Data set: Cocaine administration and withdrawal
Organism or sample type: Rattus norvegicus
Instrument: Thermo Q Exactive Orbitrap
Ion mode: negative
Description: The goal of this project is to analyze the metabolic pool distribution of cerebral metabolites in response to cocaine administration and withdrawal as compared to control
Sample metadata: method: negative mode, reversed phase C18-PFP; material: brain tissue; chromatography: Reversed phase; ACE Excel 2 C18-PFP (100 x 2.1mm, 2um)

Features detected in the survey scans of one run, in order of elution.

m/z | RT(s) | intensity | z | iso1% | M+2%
314.2 | 86 | 7.8e3 | - | - | -
525.0 | 86 | 7.5e3 | 1 | 34 | -
303.1 | 86 | 7.4e3 | - | - | -
197.1 | 86 | 7.1e3 | - | - | -
509.1 | 86 | 6.5e3 | 1 | 45 | -
386.2 | 86 | 4.1e4 | 1 | 22 | 8
341.1 | 86 | 1.9e4 | 1 | 33 | -
495.2 | 86 | 1.2e4 | - | - | -
155.1 | 86 | 1.1e4 | - | - | -
376.3 | 86 | 1.1e4 | - | - | -
494.4 | 86 | 8.7e3 | - | - | -
520.0 | 86 | 8.2e3 | - | - | -
360.2 | 86 | 6.9e3 | 1 | 35 | -
200.1 | 86 | 6.8e3 | - | - | -
267.1 | 86 | 6.6e3 | - | - | -
434.1 | 86 | 5.4e3 | - | - | -
329.1 | 87 | 4.2e4 | 1 | 17 | -
359.3 | 87 | 8.1e3 | - | - | -
281.1 | 87 | 7.1e3 | - | - | -
264.1 | 87 | 7.1e3 | 1 | 14 | -
176.0 | 87 | 6.6e3 | - | - | -
190.1 | 87 | 5.3e3 | - | - | -
461.3 | 87 | 2.7e4 | - | - | -
381.2 | 87 | 2.3e4 | 1 | 28 | 9
668.2 | 87 | 1.8e4 | - | - | -
417.1 | 87 | 1.3e4 | 1 | 18 | -
601.4 | 87 | 9.0e3 | - | - | -
173.2 | 87 | 7.7e3 | - | - | -
306.0 | 87 | 6.7e3 | - | - | -
404.2 | 87 | 6.3e3 | - | - | -
422.3 | 87 | 6.1e3 | - | - | -
797.5 | 87 | 5.2e3 | - | - | -
723.0 | 87 | 1.0e4 | - | - | -
298.2 | 87 | 7.2e3 | - | - | -
726.5 | 87 | 5.7e3 | - | - | -
528.9 | 88 | 4.1e4 | 1 | 22 | 13
678.2 | 88 | 1.3e4 | 1 | 49 | 27
146.1 | 88 | 9.5e3 | - | - | -
88.1 | 88 | 8.2e3 | - | - | -
621.0 | 88 | 7.5e3 | - | - | -
622.1 | 88 | 7.3e3 | 1 | 52 | -
772.0 | 88 | 5.3e3 | 1 | 40 | -
551.1 | 88 | 5.3e3 | - | - | -
390.1 | 88 | 5.1e3 | - | - | -
116.1 | 88 | 1.1e4 | - | - | -
475.4 | 88 | 1.1e4 | - | - | -
459.3 | 88 | 7.5e3 | - | - | -
622.4 | 88 | 7.4e3 | 1 | 52 | -
567.4 | 88 | 5.5e3 | - | - | -
232.1 | 89 | 4.2e4 | 1 | 11 | 7
454.2 | 89 | 2.4e4 | 1 | 28 | 14
290.1 | 89 | 1.4e4 | 1 | 18 | -
712.0 | 89 | 1.4e4 | 1 | 33 | -
568.1 | 89 | 8.9e3 | - | - | -
490.0 | 89 | 8.9e3 | - | - | -
346.1 | 89 | 7.5e3 | - | - | -
501.3 | 89 | 2.8e4 | 1 | 28 | -
160.1 | 89 | 9.5e3 | - | - | -
391.1 | 89 | 5.2e3 | - | - | -
389.1 | 90 | 8.1e3 | - | - | -
201.1 | 90 | 6.8e3 | - | - | -
453.3 | 90 | 6.3e3 | - | - | -
504.4 | 90 | 5.8e3 | - | - | -
482.1 | 90 | 5.6e3 | - | - | -
491.0 | 90 | 5.2e3 | - | - | -
236.1 | 90 | 1.6e4 | 1 | 13 | 12
224.1 | 90 | 1.1e4 | - | - | -
469.6 | 90 | 7.3e3 | - | - | -
272.1 | 90 | 7.2e3 | - | - | -
506.2 | 90 | 5.2e3 | - | - | -
243.1 | 91 | 3.0e4 | 1 | 21 | -
465.2 | 91 | 1.1e4 | 1 | 20 | 19
440.2 | 91 | 9.0e3 | 1 | 32 | -
221.1 | 91 | 2.0e4 | - | - | -
256.2 | 91 | 8.3e3 | - | - | -
400.2 | 91 | 6.2e3 | - | - | -
324.2 | 91 | 4.2e4 | 1 | 15 | 7
289.1 | 91 | 1.4e4 | - | - | -
475.2 | 91 | 7.5e3 | - | - | -
442.5 | 91 | 5.8e3 | - | - | -
216.0 | 92 | 4.1e4 | 1 | 13 | -
167.1 | 92 | 1.1e4 | - | - | -
419.2 | 92 | 9.2e3 | - | - | -
700.2 | 92 | 8.7e3 | 1 | 33 | -
302.2 | 92 | 6.0e3 | - | - | -
629.0 | 92 | 5.9e3 | - | - | -
622.0 | 92 | 2.0e4 | - | - | -
350.1 | 92 | 1.9e4 | 1 | 29 | 14
274.1 | 92 | 1.7e4 | - | - | -
991.4 | 92 | 6.0e3 | - | - | -
229.2 | 92 | 5.1e3 | - | - | -
257.1 | 93 | 3.0e4 | - | - | -
259.2 | 93 | 1.9e4 | - | - | -
679.9 | 93 | 1.8e4 | 1 | 45 | 20
165.0 | 93 | 1.7e4 | - | - | -
476.3 | 93 | 1.3e4 | - | - | -
206.1 | 93 | 1.3e4 | - | - | -
389.2 | 93 | 7.8e3 | - | - | -
612.2 | 93 | 7.7e3 | - | - | -
665.1 | 93 | 5.5e3 | - | - | -
